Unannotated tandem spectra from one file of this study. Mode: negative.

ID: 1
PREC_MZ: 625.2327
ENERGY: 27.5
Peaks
116.9286: 999
99.9258: 77
$$$$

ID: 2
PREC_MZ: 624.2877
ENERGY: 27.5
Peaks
61.9884: 999
$$$$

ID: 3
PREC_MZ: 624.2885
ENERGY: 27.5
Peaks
61.9883: 999
$$$$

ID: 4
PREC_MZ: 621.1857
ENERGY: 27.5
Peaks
96.9600: 999
78.9590: 31
$$$$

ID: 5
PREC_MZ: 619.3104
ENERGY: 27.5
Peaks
537.3075: 999
191.0352: 358
149.0244: 312
485.2516: 263
445.2612: 180
177.0193: 163
176.0112: 161
121.0295: 154
80.9169: 135
522.2840: 135
93.0348: 122
150.0323: 98
449.2538: 98
463.2679: 96
$$$$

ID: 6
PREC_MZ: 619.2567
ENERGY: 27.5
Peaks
459.1835: 999
533.2203: 576
619.2571: 492
518.1964: 376
416.1645: 153
473.1987: 150
587.2357: 54
415.1566: 44
532.2129: 38
430.1800: 31
$$$$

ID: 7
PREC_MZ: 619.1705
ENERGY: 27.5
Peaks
96.9601: 999
78.9591: 33
$$$$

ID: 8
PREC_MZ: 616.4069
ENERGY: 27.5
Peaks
61.9883: 999
$$$$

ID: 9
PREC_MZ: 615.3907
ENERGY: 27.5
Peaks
271.2280: 999
615.3915: 942
61.9883: 169
152.9958: 102
434.3053: 101
225.2233: 82
162.0685: 79
78.9590: 54
174.0684: 54
585.3812: 54
331.1549: 50
446.3042: 46
447.3110: 46
567.3326: 44
$$$$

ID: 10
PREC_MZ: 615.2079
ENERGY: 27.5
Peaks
96.9601: 999
165.0557: 659
150.0323: 328
393.1564: 209
579.2283: 98
59.0140: 61
61.9886: 43
213.0773: 43
$$$$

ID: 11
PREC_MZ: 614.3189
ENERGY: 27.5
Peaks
61.9884: 999
$$$$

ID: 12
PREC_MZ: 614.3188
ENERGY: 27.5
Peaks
61.9883: 999
$$$$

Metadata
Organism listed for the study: Cycas revoluta
Instrument: Q Exactive
Data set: Reference metabolome of Cycas revoluta, several tissues, redundant spectra removed
